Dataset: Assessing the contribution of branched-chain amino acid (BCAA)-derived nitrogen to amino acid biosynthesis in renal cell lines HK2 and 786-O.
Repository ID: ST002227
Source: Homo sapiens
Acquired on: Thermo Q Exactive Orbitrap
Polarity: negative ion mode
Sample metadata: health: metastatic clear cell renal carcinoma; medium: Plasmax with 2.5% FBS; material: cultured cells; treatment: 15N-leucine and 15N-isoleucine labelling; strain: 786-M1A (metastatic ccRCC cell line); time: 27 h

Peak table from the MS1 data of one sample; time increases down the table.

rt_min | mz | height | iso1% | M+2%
4.81 | 195.905 | 1.3e5 | - | -
4.81 | 157.025 | 7.2e4 | - | -
4.81 | 100.040 | 6.6e4 | - | -
4.81 | 311.168 | 5.5e4 | - | -
4.84 | 105.936 | 6.7e5 | - | -
4.84 | 173.957 | 4.4e5 | - | -
4.84 | 96.977 | 2.5e5 | - | -
4.84 | 272.882 | 2.0e5 | - | -
4.84 | 310.901 | 1.3e5 | - | -
4.84 | 206.949 | 1.0e5 | - | -
4.84 | 121.050 | 6.1e4 | - | -
4.86 | 219.186 | 9.2e4 | - | -
4.90 | 94.993 | 5.4e4 | - | -
4.92 | 180.066 | 6.1e4 | - | -
4.94 | 125.900 | 2.2e5 | - | -
4.94 | 249.170 | 9.2e4 | - | -
4.94 | 215.023 | 8.1e4 | - | -
4.99 | 121.029 | 7.0e5 | - | -
4.99 | 129.092 | 5.5e5 | - | -
4.99 | 476.984 | 8.2e4 | - | -
4.99 | 120.045 | 5.9e4 | - | -
5.01 | 283.077 | 2.0e5 | - | -
5.01 | 411.089 | 5.7e4 | - | -
5.01 | 424.172 | 5.2e4 | - | -
5.03 | 151.026 | 4.1e5 | 6 | -
5.03 | 265.056 | 2.7e5 | - | -
5.03 | 579.081 | 8.6e4 | - | -
5.05 | 174.961 | 6.8e4 | - | -
5.07 | 225.064 | 8.6e5 | 13 | -
5.07 | 125.900 | 2.5e5 | - | -
5.07 | 429.153 | 2.1e5 | 25 | -
5.07 | 377.047 | 1.5e5 | 22 | -
5.07 | 222.097 | 1.2e5 | - | -
5.09 | 138.019 | 6.1e5 | - | -
5.09 | 129.092 | 5.8e5 | - | -
5.09 | 76.970 | 2.4e5 | - | -
5.09 | 436.992 | 1.4e5 | - | -
5.09 | 116.050 | 1.3e5 | - | -
5.09 | 285.093 | 7.8e4 | - | -
5.09 | 513.109 | 6.5e4 | 38 | -
5.11 | 331.028 | 2.2e5 | 13 | -
5.11 | 288.059 | 1.8e5 | - | -
5.11 | 473.117 | 1.1e5 | - | -
5.11 | 451.135 | 1.0e5 | 26 | -
5.13 | 371.020 | 1.6e5 | - | -
5.13 | 180.033 | 6.9e4 | - | -
5.13 | 203.074 | 6.1e4 | - | -
5.13 | 219.206 | 4.8e4 | - | -
5.15 | 204.079 | 8.8e4 | - | -
5.15 | 203.092 | 6.6e4 | - | -
5.15 | 414.170 | 5.0e4 | - | -
5.18 | 154.947 | 7.6e5 | - | -
5.18 | 103.999 | 4.1e5 | - | -
5.18 | 85.029 | 2.6e5 | - | -
5.18 | 149.045 | 8.9e4 | - | -
5.18 | 117.928 | 8.3e4 | - | -
5.18 | 542.956 | 6.3e4 | - | -
5.22 | 131.084 | 2.5e5 | - | -
5.22 | 183.015 | 7.8e4 | - | -
5.24 | 96.977 | 2.4e5 | - | -
5.24 | 183.082 | 2.1e5 | - | -
5.24 | 147.030 | 4.9e4 | - | -
5.26 | 84.009 | 3.3e5 | - | -
5.26 | 105.019 | 1.9e5 | - | -
5.33 | 80.917 | 2.7e5 | - | -
5.35 | 78.919 | 2.9e5 | - | -
5.35 | 292.891 | 7.7e4 | - | -
5.35 | 273.882 | 5.2e4 | - | -
5.37 | 116.928 | 5.4e5 | - | -
5.37 | 103.999 | 4.2e5 | - | -
5.37 | 95.980 | 3.3e5 | - | -
5.39 | 129.092 | 5.5e5 | - | -
5.39 | 234.921 | 1.0e5 | - | -
5.41 | 194.939 | 5.0e4 | - | -
5.43 | 80.917 | 6.2e5 | - | -
5.43 | 78.919 | 4.6e5 | - | -
5.46 | 243.061 | 1.4e5 | - | -
5.46 | 400.867 | 9.5e4 | - | -
5.46 | 146.082 | 9.1e4 | - | -
5.46 | 160.849 | 7.6e4 | - | -
5.46 | 158.851 | 6.2e4 | - | -
5.48 | 116.071 | 8.3e5 | - | -
5.48 | 117.068 | 2.1e5 | - | -
5.48 | 220.766 | 1.9e5 | - | -
5.48 | 268.924 | 5.9e4 | - | -
5.48 | 94.993 | 5.7e4 | - | -
5.48 | 377.982 | 5.0e4 | - | -
5.52 | 247.783 | 1.0e5 | - | -
5.54 | 167.851 | 8.0e5 | - | -
5.54 | 222.764 | 3.9e5 | - | -
5.54 | 224.762 | 3.0e5 | - | -
5.54 | 249.781 | 1.8e5 | - | -
5.54 | 258.781 | 1.7e5 | - | -
5.54 | 251.779 | 1.1e5 | - | -
5.54 | 260.780 | 1.1e5 | - | -
5.54 | 226.760 | 7.4e4 | - | -
5.56 | 142.917 | 5.0e5 | - | -
5.56 | 171.847 | 3.6e5 | - | -
5.56 | 332.858 | 3.6e5 | 15 | -
5.56 | 302.006 | 2.2e5 | - | -
